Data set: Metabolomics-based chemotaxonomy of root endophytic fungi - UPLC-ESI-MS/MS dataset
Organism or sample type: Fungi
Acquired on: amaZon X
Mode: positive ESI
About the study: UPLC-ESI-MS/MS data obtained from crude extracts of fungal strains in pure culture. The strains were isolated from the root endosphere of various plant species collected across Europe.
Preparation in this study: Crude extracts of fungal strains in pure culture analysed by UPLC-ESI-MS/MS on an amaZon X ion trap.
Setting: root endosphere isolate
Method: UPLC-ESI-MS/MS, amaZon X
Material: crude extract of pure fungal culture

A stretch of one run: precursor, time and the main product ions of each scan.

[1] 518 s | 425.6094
mz	Abundance
217.192	209
301.163	521
302.142	124
323.193	100
341.162	163
355.205	92
389.270	143
407.291	1000
408.234	249
409.270	228

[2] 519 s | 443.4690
mz	Abundance
215.124	37
267.183	36
407.312	121
408.314	60
425.285	1000
426.270	295
427.391	21

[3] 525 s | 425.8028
mz	Abundance
217.224	96
269.173	114
301.182	160
321.193	89
337.198	94
389.264	179
391.286	282
407.268	474
408.248	134
409.254	1000

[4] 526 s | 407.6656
mz	Abundance
267.174	235
281.188	138
283.170	161
319.163	213
321.203	148
323.181	207
337.186	483
338.187	195
389.237	645
391.307	1000

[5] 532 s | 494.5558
mz	Abundance
184.067	1000
185.049	43
476.315	703
477.278	187
478.333	48

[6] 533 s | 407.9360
mz	Abundance
263.155	188
265.171	189
336.203	217
337.195	495
338.206	167
339.177	187
388.216	183
389.266	899
390.258	308
391.275	1000

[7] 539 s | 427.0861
mz	Abundance
175.128	137
215.143	154
265.129	105
269.199	170
285.190	159
321.141	97
391.292	221
407.279	224
409.247	1000
410.293	266

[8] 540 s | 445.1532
mz	Abundance
175.184	35
215.151	27
285.192	42
407.275	213
408.270	62
409.273	110
425.299	1000
426.302	288
427.298	954
428.302	208

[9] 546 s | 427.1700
mz	Abundance
229.168	195
283.119	141
301.143	123
337.203	121
389.271	143
391.238	229
407.284	1000
408.275	259
409.243	637
410.239	139

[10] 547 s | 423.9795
mz	Abundance
229.137	289
241.138	218
281.166	209
321.127	198
335.189	330
337.194	235
353.178	367
405.239	960
406.255	330
407.260	1000

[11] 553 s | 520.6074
mz	Abundance
184.078	1000
185.063	53
502.291	808
503.307	264
504.323	39

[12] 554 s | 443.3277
mz	Abundance
165.133	486
270.253	354
285.183	233
337.220	111
407.266	688
408.263	482
409.232	108
424.235	112
425.289	1000
426.345	205

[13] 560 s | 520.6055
mz	Abundance
184.070	1000
185.109	70
261.014	27
483.255	27
487.234	39
499.314	30
500.089	25
502.273	853
503.278	324
504.243	63

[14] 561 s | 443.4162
mz	Abundance
191.181	574
192.212	144
405.286	322
406.279	205
407.262	1000
408.279	365
423.240	720
424.255	461
425.269	660
426.263	222

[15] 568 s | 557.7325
mz	Abundance
496.191	129
503.323	165
510.245	261
512.205	389
521.385	989
522.477	274
538.350	360
539.351	1000
540.262	494
541.285	353

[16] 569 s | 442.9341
mz	Abundance
191.141	193
269.154	140
379.312	231
405.247	401
406.227	202
407.267	539
423.269	1000
424.288	367
425.263	823
426.293	217

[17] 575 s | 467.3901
mz	Abundance
256.097	168
269.119	179
270.177	90
283.136	82
298.164	1000
299.165	163
309.128	291
311.103	150
326.152	97
449.205	102

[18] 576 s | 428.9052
mz	Abundance
201.180	23
215.130	25
305.186	47
391.321	48
393.244	24
409.317	255
410.321	73
411.300	1000
412.306	297

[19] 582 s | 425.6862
mz	Abundance
187.153	158
209.165	386
227.171	147
243.151	323
244.161	721
245.150	498
267.162	1000
268.177	162
285.174	545
407.260	327

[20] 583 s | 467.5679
mz	Abundance
268.094	162
269.145	188
298.172	659
332.086	259
423.258	263
425.194	213
448.061	242
449.211	1000
450.256	351
451.366	648

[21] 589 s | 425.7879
mz	Abundance
209.140	61
243.121	84
244.148	117
245.121	88
267.176	140
269.196	80
285.168	103
391.300	128
407.292	125
409.275	1000

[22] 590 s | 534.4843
mz	Abundance
198.079	105
337.229	24
515.359	62
516.304	1000
517.258	283
518.350	41

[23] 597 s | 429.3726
mz	Abundance
175.121	82
269.208	98
271.214	302
272.192	68
286.182	145
323.301	74
393.296	390
394.296	111
411.290	1000
412.299	202

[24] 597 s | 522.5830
mz	Abundance
184.065	971
185.169	53
350.958	47
411.361	30
499.314	25
503.268	52
504.335	1000
505.329	368
506.410	31
513.140	23

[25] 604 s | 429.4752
mz	Abundance
271.220	315
285.173	121
286.140	172
309.243	291
393.298	311
394.318	118
409.266	240
410.297	199
411.301	1000
412.283	319

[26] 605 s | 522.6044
mz	Abundance
184.061	284
504.341	1000
505.299	330
506.326	46

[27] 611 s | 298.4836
mz	Abundance
125.147	75
129.031	87
180.195	116
186.225	90
228.085	79
243.174	73
261.179	109
279.197	1000
280.086	289
281.210	164

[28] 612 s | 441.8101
mz	Abundance
163.181	64
285.135	96
337.173	95
343.220	263
355.201	252
395.291	102
407.252	367
423.238	469
424.243	157
425.242	1000

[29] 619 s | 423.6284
mz	Abundance
173.136	179
225.127	561
226.131	168
243.141	170
244.137	471
255.165	448
265.147	836
266.158	169
283.130	1000
284.117	168

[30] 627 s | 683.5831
mz	Abundance
271.134	182
287.164	206
331.176	162
419.219	517
435.196	247
557.245	487
558.272	209
597.232	1000
598.229	526
666.575	429

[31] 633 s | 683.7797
mz	Abundance
419.208	184
557.234	130
558.297	77
597.286	195
598.220	128
648.535	106
664.346	103
665.330	98
666.628	1000
667.633	187

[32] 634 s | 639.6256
mz	Abundance
375.191	661
513.229	858
514.240	360
527.196	1000
528.189	439
553.213	662
554.335	296
621.266	630
622.242	255
623.212	278

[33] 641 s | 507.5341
mz	Abundance
171.094	165
199.143	142
243.058	266
381.116	1000
382.208	206
421.189	318
447.215	226
488.294	148
489.226	283
490.345	406

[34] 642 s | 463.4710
mz	Abundance
199.027	107
264.224	127
307.304	939
335.152	104
337.138	1000
338.060	128
377.205	97
444.285	259
445.215	229
446.216	96

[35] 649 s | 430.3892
mz	Abundance
271.152	37
311.284	1000
312.164	120
312.377	120
317.132	52
326.317	39
393.221	108
411.288	365
412.340	148
413.217	82

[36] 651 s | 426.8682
mz	Abundance
265.161	289
267.193	169
269.198	627
285.203	154
311.300	171
324.322	164
381.311	127
391.247	598
407.279	281
409.277	1000

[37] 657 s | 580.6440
mz	Abundance
294.315	1000
409.232	338
465.239	909
466.257	456
467.250	791
468.315	500
469.222	939
561.345	618
562.299	964
563.286	735

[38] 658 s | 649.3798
mz	Abundance
306.087	136
334.247	171
455.191	179
603.223	131
629.357	139
630.390	214
631.307	1000
632.355	557
633.427	136
647.380	180

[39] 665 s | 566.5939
mz	Abundance
280.199	33
294.290	1000
295.298	173
296.370	47
316.276	62
530.502	69
548.153	70
548.470	281
549.427	100
550.495	58

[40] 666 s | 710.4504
mz	Abundance
308.147	121
382.155	567
383.146	171
635.242	93
637.219	83
690.305	88
691.435	194
692.268	1000
693.243	430
708.479	137

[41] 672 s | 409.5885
mz	Abundance
213.092	302
251.249	139
265.180	169
267.167	1000
268.143	199
295.175	151
307.163	151
309.197	581
321.174	334
391.267	199

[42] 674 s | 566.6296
mz	Abundance
294.303	1000
295.302	277
409.096	124
530.235	129
547.358	288
548.156	198
548.504	302
549.119	124
549.342	185
550.243	144

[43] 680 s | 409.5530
mz	Abundance
211.172	130
213.179	114
267.144	1000
268.159	707
269.160	244
321.173	160
334.136	208
335.146	184
378.147	177
391.232	408

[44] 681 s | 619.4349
mz	Abundance
334.128	35
499.326	1000
500.337	323
501.346	73
507.207	34
539.300	135
600.367	41
601.339	63
602.331	53
603.194	34

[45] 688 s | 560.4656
mz	Abundance
337.281	156
382.204	93
383.210	1000
383.684	177
384.183	310
384.716	143
409.156	200
411.217	319
412.111	106
413.161	214

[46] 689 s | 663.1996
mz	Abundance
334.176	75
336.134	403
337.233	84
449.224	233
543.337	69
549.245	1000
550.230	370
551.224	105
607.291	106
661.360	76

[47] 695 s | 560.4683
mz	Abundance
329.221	175
330.099	140
331.074	153
332.125	1000
333.054	143
449.281	138
513.085	143
541.324	303
542.260	422
543.113	213

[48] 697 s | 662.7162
mz	Abundance
433.251	438
543.364	490
549.276	845
551.310	535
607.322	727
643.365	578
645.405	475
657.353	1000
657.842	921
658.387	415

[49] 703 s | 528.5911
mz	Abundance
222.225	143
248.186	1000
249.255	315
266.163	167
307.276	368
308.272	61
336.358	51
397.234	59
429.203	49
511.330	55

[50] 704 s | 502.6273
mz	Abundance
248.240	414
281.252	426
389.167	108
413.243	128
455.241	146
456.334	125
483.389	328
484.378	1000
485.301	298
486.324	141

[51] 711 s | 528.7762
mz	Abundance
248.244	1000
307.279	519
479.373	343
483.337	377
489.142	437
495.278	392
509.138	740
509.374	389
510.137	395
511.268	624

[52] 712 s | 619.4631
mz	Abundance
601.238	1000
602.170	419
603.184	125

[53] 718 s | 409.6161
mz	Abundance
199.118	76
211.151	612
212.166	107
213.157	71
245.108	81
251.174	103
267.157	92
269.154	1000
270.177	205
391.295	166

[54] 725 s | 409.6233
mz	Abundance
173.097	68
199.210	96
211.135	617
212.158	119
251.134	174
267.150	136
269.161	1000
270.175	227
391.254	263
393.306	88

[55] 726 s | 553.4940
mz	Abundance
386.245	260
386.675	733
387.223	513
387.759	216
419.109	1000
475.201	193
534.321	212
536.329	214
537.104	218
537.398	172

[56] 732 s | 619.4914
mz	Abundance
485.188	220
507.232	51
599.424	71
600.124	56
600.377	83
601.231	1000
602.176	469
603.266	122
613.352	56
617.321	124

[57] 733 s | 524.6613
mz	Abundance
270.256	419
313.241	1000
359.201	821
359.689	396
360.213	505
360.691	225
361.177	158
464.398	162
479.323	396
480.342	178

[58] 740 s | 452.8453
mz	Abundance
184.207	31
310.351	100
312.365	1000
313.387	211
435.408	27

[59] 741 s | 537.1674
mz	Abundance
181.044	501
195.050	586
313.304	520
372.183	579
372.727	792
373.208	542
425.211	654
517.097	489
519.298	1000
520.253	484

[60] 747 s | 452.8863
mz	Abundance
172.219	52
184.216	54
310.379	120
311.324	46
312.381	1000
408.338	21
433.242	64
434.339	44
435.222	51

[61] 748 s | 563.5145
mz	Abundance
181.034	191
195.064	1000
272.211	91
273.219	167
315.230	406
331.244	346
332.253	77
445.249	234
459.292	82
559.325	81

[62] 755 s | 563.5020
mz	Abundance
195.007	285
210.950	457
273.217	562
315.217	1000
331.227	591
332.152	320
380.334	410
401.339	374
459.285	701
543.554	476

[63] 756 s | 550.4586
mz	Abundance
282.277	84
294.274	1000
295.313	221
296.282	27
300.283	166
301.219	42
439.282	21
514.569	21
532.459	98
533.424	32

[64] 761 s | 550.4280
mz	Abundance
292.257	172
294.281	1000
295.310	275
296.296	49
300.275	211
461.286	59
530.374	46
531.292	83
532.486	132
533.404	60

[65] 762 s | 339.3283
mz	Abundance
163.195	53
185.186	46
213.218	66
219.226	46
227.189	93
241.142	99
255.172	91
303.302	371
321.304	1000
322.307	103

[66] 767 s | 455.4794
mz	Abundance
412.403	481
413.088	830
414.053	551
415.073	942
432.784	675
433.938	408
435.741	452
437.397	1000
438.336	892
452.962	508

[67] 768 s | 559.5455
mz	Abundance
447.283	488
497.298	481
513.418	387
515.404	410
524.277	380
540.199	399
540.505	469
541.348	1000
542.338	390
543.333	901

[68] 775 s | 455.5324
mz	Abundance
330.109	131
411.332	177
412.194	292
413.042	161
413.255	264
436.221	281
437.155	289
437.377	156
438.352	1000
453.512	398

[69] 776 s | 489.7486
mz	Abundance
212.239	310
375.229	812
377.240	1000
391.115	395
441.178	301
447.186	267
455.268	308
470.240	315
471.354	382
473.254	344

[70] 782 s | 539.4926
mz	Abundance
151.062	346
181.008	427
195.047	1000
225.036	244
239.037	306
291.213	733
307.197	500
377.219	184
421.282	278
435.271	222

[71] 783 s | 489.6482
mz	Abundance
269.229	360
375.234	597
377.224	1000
378.341	182
388.232	139
414.663	137
431.325	182
444.184	264
445.310	190
473.347	174

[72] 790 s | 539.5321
mz	Abundance
181.002	350
195.041	391
210.998	348
256.221	1000
283.260	265
291.172	454
307.165	498
311.261	839
393.225	565
435.190	370

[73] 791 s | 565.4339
mz	Abundance
180.993	883
195.064	1000
239.039	457
275.160	306
317.247	882
333.249	850
403.271	294
433.266	303
447.263	442
461.274	534

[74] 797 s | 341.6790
mz	Abundance
111.134	409
123.135	666
137.172	355
138.165	157
151.064	140
153.129	179
249.210	204
267.119	156
285.254	1000
286.247	252

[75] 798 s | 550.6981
mz	Abundance
294.299	1000
295.277	222
296.337	256
300.256	163
341.318	206
370.292	724
370.786	439
371.315	242
532.398	821
533.414	329

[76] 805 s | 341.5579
mz	Abundance
111.044	216
112.991	215
123.111	256
154.147	212
155.193	506
158.897	280
260.300	275
285.285	1000
314.234	824
323.172	431

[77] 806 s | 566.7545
mz	Abundance
333.221	187
341.361	829
342.312	315
387.211	1000
387.719	714
388.240	587
447.299	283
463.337	574
505.288	557
551.246	383

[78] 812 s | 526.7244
mz	Abundance
270.287	1000
271.245	189
282.311	91
283.324	36
300.231	170
301.254	28
508.487	66

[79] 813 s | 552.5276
mz	Abundance
282.268	58
294.313	35
296.318	1000
297.297	197
298.230	23
300.351	139
301.278	35
534.515	75
535.487	44

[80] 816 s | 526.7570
mz	Abundance
270.261	1000
271.298	187
282.252	54
283.296	27
300.256	201
301.285	47
508.509	44
509.421	36

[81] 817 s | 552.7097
mz	Abundance
282.325	81
283.247	42
294.262	43
296.275	1000
297.293	245
298.267	97
300.286	204
301.170	42
533.344	46
534.464	80

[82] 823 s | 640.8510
mz	Abundance
283.313	1000
284.286	302
359.206	240
483.356	208
526.580	575
527.470	580
580.283	249
621.400	308
622.453	360
638.421	303

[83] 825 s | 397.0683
mz	Abundance
251.078	399
269.189	573
271.191	219
311.212	1000
325.209	230
354.208	242
377.269	852
378.209	363
378.377	281
379.354	269

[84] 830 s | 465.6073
mz	Abundance
233.143	79
239.097	180
351.219	393
352.267	79
353.201	1000
354.336	285
405.258	103
419.168	103
436.328	88
447.345	107

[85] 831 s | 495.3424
mz	Abundance
151.112	477
283.069	160
307.201	459
309.262	193
355.251	245
421.320	224
435.243	1000
436.177	324
476.406	206
477.269	265

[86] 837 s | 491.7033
mz	Abundance
239.087	135
355.230	99
374.252	117
377.229	379
379.264	1000
380.257	146
433.271	94
450.364	113
473.248	222
474.300	264

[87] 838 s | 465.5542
mz	Abundance
239.094	664
351.230	345
353.315	1000
354.176	223
407.384	244
419.211	383
446.334	324
447.330	291
448.367	579
449.306	299

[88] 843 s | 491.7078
mz	Abundance
241.151	367
276.278	324
377.245	691
378.180	488
379.295	392
403.271	451
434.210	1000
473.314	914
474.442	625
475.356	400

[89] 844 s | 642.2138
mz	Abundance
387.195	430
485.406	390
531.379	577
605.430	770
606.416	418
622.385	474
623.448	883
624.469	894
625.208	913
640.426	1000

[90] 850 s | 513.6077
mz	Abundance
198.082	324
256.242	612
283.217	350
327.129	263
339.277	1000
357.186	304
436.239	352
494.275	823
495.353	565
496.277	505

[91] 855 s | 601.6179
mz	Abundance
291.146	131
319.221	168
475.266	190
487.394	129
489.340	288
502.238	151
582.493	1000
583.500	520
584.421	168
599.411	837

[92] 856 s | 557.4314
mz	Abundance
328.271	200
372.219	639
385.134	220
431.277	1000
447.362	266
497.391	220
499.357	270
501.326	219
538.474	568
540.459	300

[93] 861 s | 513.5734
mz	Abundance
235.072	534
327.133	524
424.368	620
454.253	533
466.318	484
467.451	768
469.271	512
494.489	817
495.326	597
496.305	1000

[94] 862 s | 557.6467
mz	Abundance
265.282	116
308.296	118
352.305	174
397.297	158
431.290	126
538.501	511
539.419	185
540.466	118
553.372	112
555.368	1000

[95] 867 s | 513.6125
mz	Abundance
209.135	320
255.185	187
261.166	323
283.156	170
327.135	362
424.285	190
453.952	171
493.279	302
494.259	266
511.400	1000

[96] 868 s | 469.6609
mz	Abundance
185.145	110
270.240	1000
359.245	122
391.250	80
397.270	86
448.345	139
449.311	115
451.223	93
452.302	154
467.537	134

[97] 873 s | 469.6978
mz	Abundance
214.166	467
270.246	903
288.326	646
339.199	585
405.242	1000
427.268	608
436.139	555
450.351	987
451.159	886
453.253	477

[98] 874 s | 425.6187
mz	Abundance
142.013	409
246.272	291
284.182	506
312.291	852
379.308	368
383.383	341
406.302	591
407.374	1000
408.303	799
423.248	495

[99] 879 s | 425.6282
mz	Abundance
239.149	365
283.291	342
284.345	500
312.362	610
338.321	389
365.120	412
392.259	257
406.355	361
407.287	647
409.209	1000

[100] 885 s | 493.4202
mz	Abundance
269.240	71
341.267	73
379.264	243
380.337	156
381.259	1000
382.357	270
447.337	292
448.385	104
461.333	74
476.374	60

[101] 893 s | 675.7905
mz	Abundance
285.065	149
389.127	500
390.121	118
419.116	390
420.173	74
541.287	1000
542.306	142
657.325	186
658.312	75
673.417	77

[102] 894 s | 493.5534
mz	Abundance
379.240	328
381.276	1000
382.233	365
413.325	845
446.840	245
447.302	680
461.452	470
475.411	265
476.335	239
477.386	288

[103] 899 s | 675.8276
mz	Abundance
335.176	353
336.210	275
350.198	265
389.149	565
393.230	276
419.153	361
541.262	773
641.308	230
659.392	289
673.438	1000

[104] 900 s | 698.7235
mz	Abundance
385.284	516
501.335	896
517.297	111
519.282	538
520.276	143
653.312	1000
654.294	629
678.534	150
679.519	126
696.546	180

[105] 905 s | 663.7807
mz	Abundance
495.288	134
496.213	41
551.311	692
552.297	266
553.325	52
607.331	1000
608.258	364
609.262	79

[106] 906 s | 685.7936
mz	Abundance
552.241	1000
552.758	396
569.312	325
619.212	490
664.679	323
676.248	317
677.383	480
678.701	328
681.549	463
682.116	342

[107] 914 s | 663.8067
mz	Abundance
495.277	156
496.305	80
551.290	611
551.880	38
552.311	246
553.265	47
607.344	1000
608.282	372
609.056	22
609.340	55

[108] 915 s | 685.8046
mz	Abundance
550.433	469
664.510	846
668.345	425
677.687	616
679.396	867
680.405	521
681.044	811
681.437	1000
683.280	581
683.606	609

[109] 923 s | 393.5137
mz	Abundance
251.130	151
267.130	187
268.140	1000
269.101	282
308.289	182
309.181	106
335.278	143
337.210	120
375.260	212
377.255	266

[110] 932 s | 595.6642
mz	Abundance
308.234	768
327.225	628
432.216	557
483.359	596
549.349	837
576.429	869
577.092	503
577.349	716
578.391	1000
579.513	837

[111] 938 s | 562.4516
mz	Abundance
294.273	190
296.323	1000
297.297	349
306.251	589
312.277	481
313.266	101
314.266	107
396.310	88
544.524	246
545.449	143

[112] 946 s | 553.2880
mz	Abundance
298.328	71
313.162	302
327.265	208
328.232	170
465.485	62
495.382	79
507.254	98
520.554	63
535.374	127
551.456	1000

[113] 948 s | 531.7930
mz	Abundance
210.932	316
253.189	337
280.204	466
345.038	263
349.159	1000
420.272	251
462.396	276
485.189	363
487.212	366
515.211	280

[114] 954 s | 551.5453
mz	Abundance
278.215	508
294.344	366
315.241	387
397.238	447
425.140	334
452.460	336
461.299	368
507.325	1000
508.427	646
532.374	386

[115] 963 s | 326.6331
mz	Abundance
139.029	93
184.225	492
187.215	1000
188.240	132
241.209	101
271.022	354
282.241	112
283.304	167
300.151	192
310.116	123

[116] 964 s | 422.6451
mz	Abundance
134.133	354
148.107	119
260.214	87
274.239	82
296.206	156
322.196	112
336.247	1000
337.253	484
350.292	102
377.194	91

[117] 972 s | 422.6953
mz	Abundance
134.105	783
135.134	76
148.115	146
195.124	111
296.218	197
322.238	109
336.265	1000
337.254	592
338.232	135
350.184	73

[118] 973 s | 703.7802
mz	Abundance
263.112	156
419.144	652
420.180	155
569.353	1000
570.336	300
571.346	89
577.284	105
682.399	239
683.354	142
697.540	79
